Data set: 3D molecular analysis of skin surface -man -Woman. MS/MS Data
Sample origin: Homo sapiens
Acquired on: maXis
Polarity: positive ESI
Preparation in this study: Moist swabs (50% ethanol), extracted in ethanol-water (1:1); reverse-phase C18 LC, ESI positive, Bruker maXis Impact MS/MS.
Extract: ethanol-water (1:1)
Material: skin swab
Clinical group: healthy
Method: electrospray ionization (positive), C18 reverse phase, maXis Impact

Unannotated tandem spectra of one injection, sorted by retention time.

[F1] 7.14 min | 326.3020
326.3057(100%), 310.2593(20%), 310.1507(7%), 309.2786(21%), 309.2401(26%), 309.1561(16%), 308.2679(26%), 288.3079(30%), 286.2773(14%), 285.2781(28%), 247.2465(23%), 223.1701(30%), 172.9899(3%), 161.9761(24%), 135.1168(24%), 109.1033(34%)

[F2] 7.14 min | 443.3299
443.3331(100%), 441.3318(12%), 441.2701(14%), 441.2408(9%), 440.7560(12%), 440.0210(8%), 432.1787(14%), 427.3476(9%), 403.3835(11%), 402.2212(7%), 372.1945(6%), 364.3159(13%), 355.2902(12%), 336.8804(14%), 331.2606(19%), 325.3003(11%), 312.3123(17%), 311.2996(14%), 299.7081(12%), 258.0580(14%), 250.8929(15%), 229.2008(12%), 212.8946(13%), 197.8529(15%), 119.0875(20%)

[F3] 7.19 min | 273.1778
273.1784(71%), 271.0774(69%), 257.1985(33%), 254.2774(24%), 248.2397(39%), 231.2211(24%), 230.2174(100%), 229.2191(27%), 218.8979(27%), 212.2100(19%), 193.1976(12%), 192.1782(25%), 182.0899(30%), 160.1275(30%), 134.8418(34%), 131.1059(23%), 130.1233(37%), 109.1055(35%), 93.9641(24%)

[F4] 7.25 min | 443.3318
443.3324(100%), 441.7639(5%), 441.3661(3%), 441.3075(2%), 441.2783(3%), 439.6660(4%), 424.3741(2%), 424.3249(2%), 413.2314(3%), 407.2657(3%), 402.2889(4%), 402.1093(3%), 401.7981(2%), 377.2680(4%), 366.0043(4%), 359.1983(3%), 359.0323(3%), 350.2887(5%), 348.3174(2%), 347.3153(2%), 345.2304(3%), 341.0168(3%), 340.0510(4%), 330.2435(3%), 311.2913(3%), 302.1523(3%), 299.1054(3%), 291.6969(4%), 280.1950(2%), 226.9467(3%), 188.1193(4%), 187.9883(4%), 135.0034(3%)

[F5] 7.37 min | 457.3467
457.3513(100%), 455.3670(15%), 455.3195(14%), 455.3127(19%), 455.2178(14%), 455.1695(9%), 449.2658(13%), 423.1125(12%), 405.3925(5%), 399.8340(9%), 398.1684(17%), 389.7313(16%), 389.2089(17%), 385.1989(6%), 368.3307(15%), 367.2887(10%), 352.8375(9%), 351.2021(13%), 339.3305(14%), 327.6989(12%), 327.2919(12%), 326.1588(12%), 312.7004(20%), 295.1986(14%), 235.1625(11%), 220.9785(16%), 189.7854(3%), 133.0896(23%)

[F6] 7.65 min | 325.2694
325.2729(100%), 312.6724(16%), 311.2945(6%), 307.1789(9%), 303.3195(17%), 286.2539(15%), 286.1428(8%), 285.2816(22%), 283.0574(11%), 282.0839(18%), 265.2365(13%), 247.9700(9%), 247.2372(9%), 233.2317(12%), 217.0908(9%), 209.0503(15%), 125.1346(14%), 111.0891(20%)

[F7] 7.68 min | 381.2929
381.2939(100%), 379.3703(10%), 379.3251(9%), 379.3100(5%), 379.2944(12%), 379.1455(8%), 378.7891(10%), 364.2744(11%), 350.2630(10%), 340.8518(9%), 339.2005(4%), 339.1565(6%), 336.1688(6%), 325.2108(7%), 324.0813(3%), 318.0939(7%), 313.8665(3%), 313.1935(6%), 312.0464(13%), 305.1558(7%), 299.1608(6%), 246.1183(7%), 207.1612(3%), 198.9968(7%), 197.0644(8%), 193.0786(7%), 170.0060(7%), 105.0305(3%)

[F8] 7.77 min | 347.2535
347.2585(100%), 345.3199(5%), 345.2332(7%), 345.0833(5%), 344.0489(7%), 342.8908(2%), 326.0084(4%), 315.1057(8%), 313.2784(6%), 306.8167(6%), 303.8434(6%), 294.9081(7%), 288.9137(4%), 271.2406(4%), 242.9846(6%), 237.9391(5%), 168.9725(3%), 168.2050(3%), 151.9644(7%), 148.1711(6%)

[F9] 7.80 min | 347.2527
347.2553(100%), 345.0607(9%), 344.1519(3%), 331.1522(11%), 313.6938(5%), 306.1474(8%), 297.8989(11%), 278.8876(6%), 256.9373(8%), 254.9951(9%), 248.1895(9%), 185.8934(11%), 175.9077(7%), 165.1270(7%)

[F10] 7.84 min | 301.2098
301.2104(63%), 299.1885(15%), 298.1326(16%), 291.0519(18%), 260.2400(8%), 259.2874(13%), 259.2521(11%), 258.2500(100%), 257.2486(47%), 240.2372(17%), 239.2280(4%), 238.2179(19%), 230.8642(15%), 227.2499(8%), 223.2328(20%), 215.2125(14%), 203.9998(5%), 184.8855(12%), 160.1477(17%), 159.0139(16%), 124.1394(5%), 124.1196(19%), 121.0983(17%), 117.0937(20%), 115.0782(23%), 101.0591(18%), 90.9675(8%)

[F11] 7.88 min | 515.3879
515.3897(100%), 513.3754(3%), 513.3356(3%), 513.2604(2%), 511.1570(2%), 489.2948(2%), 488.1378(3%), 482.7970(4%), 474.9146(2%), 467.2950(3%), 465.2709(2%), 455.3142(3%), 447.1973(2%), 430.4598(3%), 410.6993(3%), 380.9768(3%), 379.7620(2%), 351.2844(4%), 319.1668(3%), 314.2722(4%), 313.0351(3%), 305.1593(3%), 304.1832(3%), 301.2090(3%), 285.1742(3%), 280.1021(2%), 279.6992(4%), 257.2596(4%), 243.9377(3%), 242.9255(2%), 239.2314(3%), 214.1540(4%), 187.9012(3%), 103.8590(3%), 96.0551(3%), 93.0750(4%)

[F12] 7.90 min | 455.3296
453.3417(51%), 453.2866(69%), 453.2146(86%), 452.2830(59%), 447.2436(82%), 443.8536(39%), 439.3495(73%), 429.2838(82%), 423.3544(80%), 403.1800(71%), 395.8490(55%), 390.9898(20%), 389.1739(94%), 387.2447(53%), 385.2617(55%), 382.3026(75%), 373.2053(73%), 368.1362(51%), 296.7116(100%), 289.0859(27%), 287.2380(71%), 278.0077(61%), 251.2085(90%), 173.0817(84%), 154.8828(12%)

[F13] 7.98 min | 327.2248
327.2276(100%), 325.2684(8%), 325.1930(5%), 291.2556(6%), 287.0998(3%), 286.3450(5%), 286.2810(6%), 285.2743(8%), 284.2944(6%), 269.2807(8%), 266.2684(13%), 266.2469(8%), 253.2123(6%), 248.2523(8%), 248.2304(11%), 247.2311(6%), 228.9692(6%), 224.8861(8%), 201.0318(6%), 196.1938(9%), 187.0539(7%), 180.9130(8%), 170.1852(1%), 167.1378(11%), 154.1283(8%), 139.1157(9%), 123.0420(7%), 122.8920(4%), 122.1100(12%), 121.1027(9%), 111.0871(8%), 103.1120(4%)

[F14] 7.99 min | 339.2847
339.2856(100%), 337.2243(18%), 337.1000(10%), 321.2181(26%), 143.0704(16%), 135.0314(15%)

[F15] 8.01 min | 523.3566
523.3611(100%), 521.3948(9%), 521.3394(20%), 519.8327(7%), 503.3806(3%), 500.3000(2%), 499.9751(15%), 499.3167(10%), 494.9859(5%), 490.7048(5%), 485.5209(6%), 485.3499(6%), 480.3908(7%), 477.1554(5%), 455.2465(6%), 453.7954(6%), 453.1725(6%), 452.8124(7%), 452.3171(6%), 441.3627(4%), 432.1835(4%), 406.4476(3%), 389.1976(4%), 366.2487(4%), 351.2622(8%), 322.2177(8%), 298.7928(5%), 257.2502(3%), 243.1335(6%), 229.1018(4%), 208.1910(5%), 146.9888(6%)

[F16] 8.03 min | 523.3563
523.3550(100%), 521.3561(7%), 521.3010(14%), 520.5952(6%), 520.4727(4%), 518.7760(11%), 501.1194(3%), 488.3358(10%), 486.1131(7%), 485.2359(7%), 481.3246(5%), 461.2661(8%), 456.8529(9%), 455.2592(6%), 422.1189(9%), 420.2279(4%), 410.2358(3%), 396.2333(10%), 381.2984(5%), 342.9385(6%), 338.3655(3%), 335.2282(9%), 320.8677(7%), 307.1896(6%), 278.9177(7%), 252.9780(8%), 165.0171(8%)

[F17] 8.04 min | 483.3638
483.3697(52%), 481.8188(14%), 481.4382(9%), 481.3645(100%), 481.3212(12%), 481.2548(23%), 481.1965(12%), 480.8969(8%), 474.9322(8%), 461.1379(9%), 452.8773(12%), 452.8039(17%), 447.7659(8%), 443.2712(13%), 442.3373(11%), 423.2195(10%), 421.3015(8%), 395.9165(14%), 393.2362(8%), 381.2872(12%), 348.9869(16%), 307.7968(8%), 269.7937(8%), 267.1427(9%), 239.2238(10%), 227.1360(12%), 223.7475(13%), 221.1415(17%), 141.1653(10%)

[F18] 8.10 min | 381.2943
381.2993(100%), 378.7858(7%), 378.4334(4%), 375.6703(7%), 373.2673(9%), 365.3203(6%), 323.2225(7%), 319.9499(5%), 315.2224(7%), 313.2468(6%), 308.1149(7%), 285.2048(11%), 273.9185(7%), 267.2698(8%), 264.0812(6%), 245.2795(5%), 242.2098(9%), 238.8702(7%), 217.2202(9%), 191.0683(7%), 184.8992(9%), 129.1039(2%), 114.0856(6%), 111.0390(7%)

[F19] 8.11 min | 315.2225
313.2679(59%), 313.2165(71%), 305.9842(100%), 297.9405(75%), 294.1022(89%), 287.7816(75%), 240.0990(71%), 169.8195(45%), 135.0015(82%)

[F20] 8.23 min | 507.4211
507.4139(53%), 505.3490(55%), 492.9995(72%), 484.2541(100%), 474.3031(87%), 473.3068(68%), 467.3336(73%), 463.4096(48%), 441.2870(60%), 441.2202(50%), 437.2578(58%), 437.2287(75%), 421.2277(63%), 373.9014(63%), 367.1859(80%), 363.3027(47%), 359.3420(43%), 338.1164(53%), 337.2789(65%), 333.1734(72%), 323.7267(67%), 312.3065(72%), 311.2980(53%), 283.1746(82%), 281.9469(43%), 269.2903(67%), 265.1134(50%), 263.2406(62%), 251.1579(77%), 251.0192(62%), 249.1058(70%), 245.0891(45%), 229.1437(73%), 199.1484(57%), 133.0843(57%), 117.0915(87%)

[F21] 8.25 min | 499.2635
499.2678(100%), 497.3611(23%), 497.3239(12%), 497.2864(9%), 496.8206(27%), 496.3459(20%), 495.8198(15%), 479.2311(8%), 471.2484(10%), 464.2971(9%), 448.2671(12%), 437.3039(8%), 421.3015(10%), 419.3064(12%), 402.2935(14%), 390.2347(7%), 375.7510(15%), 372.1527(7%), 356.3418(4%), 348.9348(10%), 315.0030(6%), 313.2183(13%), 282.9002(13%), 276.9271(11%), 246.8964(11%), 226.9508(22%), 217.1701(11%), 200.9500(12%), 195.0109(8%), 185.7795(9%), 185.1968(6%), 158.9587(14%), 141.8992(8%), 135.0013(16%), 109.9094(15%), 95.0863(13%)

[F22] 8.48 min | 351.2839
351.2852(100%), 349.2617(7%), 349.2053(15%), 349.1743(10%), 341.1347(7%), 331.3042(7%), 317.2780(5%), 316.3145(8%), 313.2990(4%), 311.2944(9%), 308.9428(5%), 299.3741(4%), 282.1106(10%), 249.1842(7%), 219.1540(3%), 218.1799(7%), 214.9350(5%), 192.9541(4%), 172.8225(6%), 165.0860(11%), 129.0675(8%), 113.0822(7%), 101.0430(4%)

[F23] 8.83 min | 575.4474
573.4067(100%), 573.3382(23%), 573.2322(19%), 572.2844(22%), 559.3940(20%), 557.3812(20%), 552.3792(30%), 546.3806(19%), 540.8403(28%), 526.8804(23%), 488.8153(30%), 447.4153(20%), 441.3501(25%), 401.9424(22%), 388.8522(26%), 378.9094(24%), 336.9466(33%), 320.0671(23%), 315.0010(22%), 313.3085(67%), 313.0986(19%), 309.1880(19%), 303.1805(20%), 301.2057(23%), 264.1521(25%), 256.2666(31%), 255.2634(48%), 253.2883(20%), 245.1315(30%), 197.2266(20%), 189.1036(22%), 188.1033(35%), 187.0970(54%), 140.0468(18%), 133.0821(27%), 111.0471(24%)

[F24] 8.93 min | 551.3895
551.3874(100%), 549.4095(34%), 549.3712(22%), 548.8350(27%), 548.3469(33%), 548.1218(19%), 534.4908(24%), 518.4951(24%), 515.6169(22%), 504.8910(30%), 503.3226(19%), 486.4642(19%), 482.2770(20%), 480.8358(21%), 471.9574(29%), 462.9903(26%), 346.1339(24%), 329.2358(22%), 317.0799(24%), 314.2699(24%), 303.9127(21%), 298.2633(22%), 280.2655(43%), 279.6994(24%), 270.9751(27%), 268.9674(27%), 265.9763(25%), 264.2362(26%), 251.1802(31%), 246.8152(20%), 245.7471(25%), 245.1267(24%), 243.9379(34%), 237.9727(22%), 236.9607(28%)

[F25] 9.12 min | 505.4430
505.4412(30%), 503.8313(54%), 503.3802(20%), 503.3387(43%), 503.2954(37%), 503.2329(23%), 502.3271(30%), 488.4015(29%), 473.8005(45%), 438.3572(43%), 371.1665(27%), 368.0254(31%), 313.3095(100%), 302.2218(30%), 298.0294(45%), 270.9865(39%), 256.2710(41%), 256.1754(29%), 255.3065(48%), 255.2622(48%), 243.9408(23%), 226.9529(35%), 213.2288(47%), 197.2349(38%), 193.1391(34%), 175.1333(36%), 135.0036(33%), 127.1460(31%), 117.0936(29%), 115.0781(39%), 113.1309(37%), 94.0142(49%)

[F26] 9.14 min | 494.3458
494.3481(100%), 492.3031(18%), 492.2880(20%), 492.2089(20%), 491.4277(18%), 491.1292(22%), 457.3079(20%), 453.7908(20%), 452.8502(21%), 452.3548(18%), 447.2393(18%), 431.9763(29%), 427.8706(17%), 425.1251(18%), 360.9925(22%), 360.9244(15%), 347.7832(20%), 340.9584(23%), 296.9036(17%), 289.9053(39%), 270.9740(33%), 245.8998(29%), 226.9596(24%), 217.1113(22%), 189.9473(21%)

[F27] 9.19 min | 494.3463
494.3511(100%), 492.7923(17%), 491.3022(15%), 488.3624(14%), 478.5432(13%), 471.1061(16%), 458.7990(16%), 451.3822(15%), 446.2933(15%), 430.9351(13%), 416.6903(14%), 411.1433(11%), 362.9297(16%), 358.2718(12%), 358.0157(15%), 356.0640(18%), 334.9296(14%), 333.7179(16%), 270.9751(13%), 226.9568(29%), 205.0786(16%), 134.9991(11%)

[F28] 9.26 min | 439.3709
439.3741(100%), 437.7830(4%), 437.4084(4%), 437.2383(36%), 437.1586(4%), 422.4546(2%), 395.4695(7%), 384.4696(11%), 371.1632(14%), 369.0804(6%), 366.8510(9%), 359.8067(8%), 353.9980(2%), 322.7790(10%), 308.8947(12%), 301.1023(6%), 281.1259(6%), 265.9635(11%), 244.2241(10%), 243.9473(11%), 226.9502(5%), 221.0470(8%), 189.2214(4%), 155.9523(12%)

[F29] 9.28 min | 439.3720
439.3739(100%), 437.3582(6%), 437.2917(6%), 437.2353(18%), 437.1067(6%), 436.1812(4%), 421.0485(4%), 403.3482(5%), 381.4124(3%), 371.2858(5%), 369.0382(5%), 361.2387(4%), 349.1767(5%), 348.3293(5%), 306.9317(5%), 303.1189(4%), 271.9818(5%), 265.9634(4%), 257.9626(4%), 256.0833(4%), 239.1470(5%), 226.9501(4%), 226.2072(5%), 173.0766(6%), 165.0095(3%), 135.0037(10%), 126.0403(4%)

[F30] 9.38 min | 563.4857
561.7169(25%), 561.4034(100%), 561.3443(16%), 561.2358(19%), 560.8635(22%), 560.3976(25%), 560.3848(21%), 557.7007(32%), 498.9122(16%), 495.2294(17%), 452.7022(22%), 430.9147(54%), 429.3953(23%), 406.9492(22%), 389.3507(20%), 380.8604(16%), 377.2416(17%), 371.3475(22%), 362.9225(69%), 314.3114(27%), 313.3082(46%), 313.1866(21%), 312.2786(20%), 294.9371(34%), 255.2589(45%), 233.1772(18%), 227.9555(17%), 226.9513(59%), 218.9156(21%), 213.2231(22%), 200.8146(17%), 198.2424(31%), 197.2221(48%), 188.0650(20%), 177.1452(23%), 127.1508(27%)

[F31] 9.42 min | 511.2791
511.2792(40%), 509.5706(17%), 509.3785(37%), 508.5692(26%), 508.3192(21%), 508.2103(22%), 507.8245(21%), 507.3337(16%), 506.0725(6%), 505.2133(17%), 469.3283(13%), 462.8321(12%), 443.2045(21%), 440.6608(13%), 409.2250(20%), 381.3308(21%), 374.3253(12%), 345.3052(21%), 314.9962(15%), 310.9264(18%), 309.9796(24%), 307.9053(19%), 294.9355(31%), 279.2105(21%), 242.9243(32%), 226.9562(15%), 222.8377(21%), 200.0287(8%), 184.8937(22%), 144.9350(22%), 144.9301(5%), 144.9194(24%), 142.9398(100%), 131.8750(17%), 87.9523(26%)

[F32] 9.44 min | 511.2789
511.2865(57%), 509.4449(18%), 509.3877(26%), 509.3179(21%), 509.2293(12%), 508.5828(15%), 508.3198(15%), 508.1834(18%), 505.4818(19%), 504.2744(12%), 479.0573(19%), 473.2773(14%), 471.1539(5%), 469.3327(20%), 443.8961(21%), 441.0955(14%), 425.1463(10%), 417.3814(16%), 400.9658(14%), 378.7858(16%), 367.8809(16%), 345.1758(20%), 242.9196(11%), 218.1098(24%), 207.2103(19%), 185.0453(22%), 160.1252(15%), 151.9522(5%), 143.9395(22%), 143.8977(7%), 142.9377(100%), 136.9112(17%), 132.8550(17%), 124.1218(21%), 109.1014(10%), 106.0078(9%)

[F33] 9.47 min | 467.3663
467.3710(100%), 465.3715(27%), 465.2971(7%), 465.2327(9%), 465.1726(6%), 464.3231(8%), 462.3911(10%), 455.0853(9%), 437.1918(6%), 430.9434(7%), 426.1479(7%), 418.7159(8%), 402.2458(9%), 360.7698(7%), 347.3161(7%), 270.9785(9%), 265.9655(20%), 226.9621(8%), 186.2193(4%), 176.8302(8%), 129.9827(7%)

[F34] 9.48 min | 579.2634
579.2566(12%), 577.4777(13%), 577.4067(15%), 577.3279(12%), 577.2849(19%), 577.2514(13%), 576.8833(12%), 576.4771(10%), 576.3863(23%), 575.9182(15%), 544.2709(11%), 536.0149(11%), 511.2975(11%), 503.0281(11%), 447.8924(11%), 446.0369(13%), 443.3175(10%), 379.9252(10%), 376.2027(10%), 362.9428(16%), 309.9795(14%), 306.9108(13%), 301.2714(14%), 285.9041(13%), 266.0056(14%), 255.2687(19%), 243.9410(11%), 227.9646(20%), 210.9289(42%), 200.9473(15%), 194.1532(18%), 166.9170(13%), 164.9205(100%), 159.1119(15%), 135.0060(32%), 95.0611(14%)

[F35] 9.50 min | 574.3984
574.4011(100%), 572.4200(6%), 572.3170(4%), 571.9267(10%), 571.7268(6%), 571.4509(4%), 571.0513(4%), 570.7422(6%), 568.3675(5%), 541.3721(5%), 528.8594(4%), 527.3870(4%), 469.3705(6%), 437.2618(5%), 352.1388(4%), 347.1227(4%), 329.2426(4%), 304.0720(4%), 303.1496(4%), 300.9843(5%), 287.7338(4%), 265.9662(5%), 238.9189(5%), 216.9207(5%), 164.9224(5%), 161.1186(5%), 150.9795(5%), 79.0519(5%)

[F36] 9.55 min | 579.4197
579.4200(100%), 577.5999(7%), 577.4775(10%), 577.3787(9%), 577.3464(17%), 577.2986(11%), 576.3762(13%), 575.3971(12%), 563.5056(8%), 544.5071(12%), 544.3168(13%), 511.2695(8%), 508.0706(15%), 504.8996(13%), 479.1917(15%), 453.2103(8%), 449.8652(13%), 443.9165(7%), 431.9268(7%), 380.8991(12%), 358.2677(8%), 346.0706(10%), 308.2892(9%), 282.2678(12%), 272.9737(9%), 270.9832(10%), 265.9534(9%), 259.1367(14%), 256.0003(10%), 227.9674(8%), 226.9528(11%), 210.9537(14%), 199.1512(10%), 169.0395(10%), 164.9249(20%), 135.0036(13%)

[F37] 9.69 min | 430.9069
429.3443(14%), 429.3144(28%), 429.2735(8%), 429.2467(19%), 429.1983(7%), 428.3009(10%), 421.9266(3%), 397.7360(9%), 365.1334(9%), 362.9396(12%), 343.3328(8%), 314.8440(4%), 297.2329(8%), 295.9682(12%), 294.9420(9%), 227.9554(7%), 227.1779(3%), 226.9500(100%), 223.0841(7%), 215.2475(7%), 170.9050(7%), 160.0243(8%), 158.9727(11%), 157.0924(8%)

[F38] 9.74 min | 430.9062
429.3664(5%), 429.3173(26%), 429.1561(5%), 428.3567(8%), 428.2990(7%), 428.2326(9%), 428.2002(8%), 424.3994(5%), 366.2257(5%), 365.2476(6%), 364.9130(6%), 363.9249(10%), 363.1436(6%), 362.9275(44%), 361.1175(5%), 346.1597(9%), 317.0869(6%), 311.2901(9%), 295.0207(5%), 294.9432(27%), 293.9961(6%), 251.0193(8%), 229.7649(6%), 228.9611(8%), 227.9558(10%), 226.9512(100%), 207.9641(9%), 206.9437(5%), 159.1118(5%), 158.9651(16%), 158.0267(11%), 122.8898(8%), 120.0061(8%), 105.9974(5%), 90.9922(5%), 90.9770(6%)

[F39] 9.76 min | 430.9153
429.3189(14%), 429.2705(5%), 429.1813(7%), 412.3011(6%), 397.7390(8%), 362.9282(9%), 298.0288(3%), 297.9875(4%), 294.9276(5%), 267.1225(4%), 247.8379(4%), 227.9565(12%), 226.9512(100%), 158.9658(5%), 158.0738(7%)

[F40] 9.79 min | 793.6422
792.0869(41%), 791.6578(35%), 791.4227(31%), 791.0644(45%), 790.8685(43%), 790.6006(69%), 790.0460(33%), 780.2872(41%), 773.7211(34%), 769.8103(38%), 769.7330(41%), 764.3810(30%), 760.4740(38%), 751.8276(32%), 749.8480(47%), 749.7227(36%), 745.2828(33%), 727.7301(31%), 517.0492(42%), 498.9065(84%), 496.8194(30%), 491.1225(38%), 445.2627(30%), 404.9514(33%), 391.9498(30%), 362.9242(34%), 351.0264(38%), 322.9496(36%), 322.8709(30%), 270.9749(100%), 243.9341(30%), 226.9498(56%), 158.9659(36%), 158.0213(39%), 136.0064(34%), 128.8933(36%)
